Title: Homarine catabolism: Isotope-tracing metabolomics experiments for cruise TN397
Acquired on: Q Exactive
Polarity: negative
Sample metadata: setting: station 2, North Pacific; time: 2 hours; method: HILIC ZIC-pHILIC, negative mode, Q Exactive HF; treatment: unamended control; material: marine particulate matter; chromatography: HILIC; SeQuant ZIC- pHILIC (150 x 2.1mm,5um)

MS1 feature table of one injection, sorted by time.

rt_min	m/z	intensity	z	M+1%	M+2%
7.69	150.0164	6.8e4	-	-	-
7.69	228.0697	5.8e4	-	-	-
7.69	213.0879	4.4e4	-	-	-
7.71	180.0521	2.4e5	-	-	-
7.71	203.0822	1.1e5	-	-	-
7.73	89.0232	2.2e5	-	-	-
7.73	135.0667	1.6e5	-	-	-
7.73	138.0300	1.2e5	-	-	-
7.73	178.0617	7.9e4	-	-	-
7.73	151.0617	7.4e4	-	-	-
7.73	110.0237	6.0e4	-	-	-
7.73	204.0888	5.3e4	-	-	-
7.74	160.0509	8.4e4	-	-	-
7.74	164.0458	5.8e4	-	-	-
7.74	230.1049	4.0e4	-	-	-
7.76	100.0029	5.5e4	-	-	-
7.76	99.0553	5.2e4	-	-	-
7.77	179.0566	1.1e5	-	-	-
7.77	200.0938	9.4e4	-	-	-
7.77	139.0504	6.6e4	-	-	-
7.77	150.0300	5.1e4	-	-	-
7.80	225.0891	7.5e4	-	-	-
7.82	91.0210	3.9e5	-	-	-
7.82	157.0115	5.0e4	-	-	-
7.82	109.0050	4.8e4	-	-	-
7.86	156.0559	5.9e4	-	-	-
7.89	61.0275	7.9e4	-	-	-
7.89	91.0389	6.2e4	-	-	-
7.89	210.0782	5.5e4	-	-	-
7.89	183.0671	5.4e4	-	-	-
7.89	201.0777	5.4e4	-	-	-
7.89	61.0101	5.1e4	-	-	-
7.91	73.0283	4.2e5	-	-	-
7.91	76.9869	1.9e5	-	-	-
7.91	188.0930	8.0e4	-	-	-
7.92	101.0597	3.1e5	-	-	-
7.92	305.6796	7.5e4	-	-	-
7.92	94.9308	5.2e4	-	-	-
7.95	303.6814	1.2e5	-	-	-
7.95	109.0050	6.5e4	-	-	-
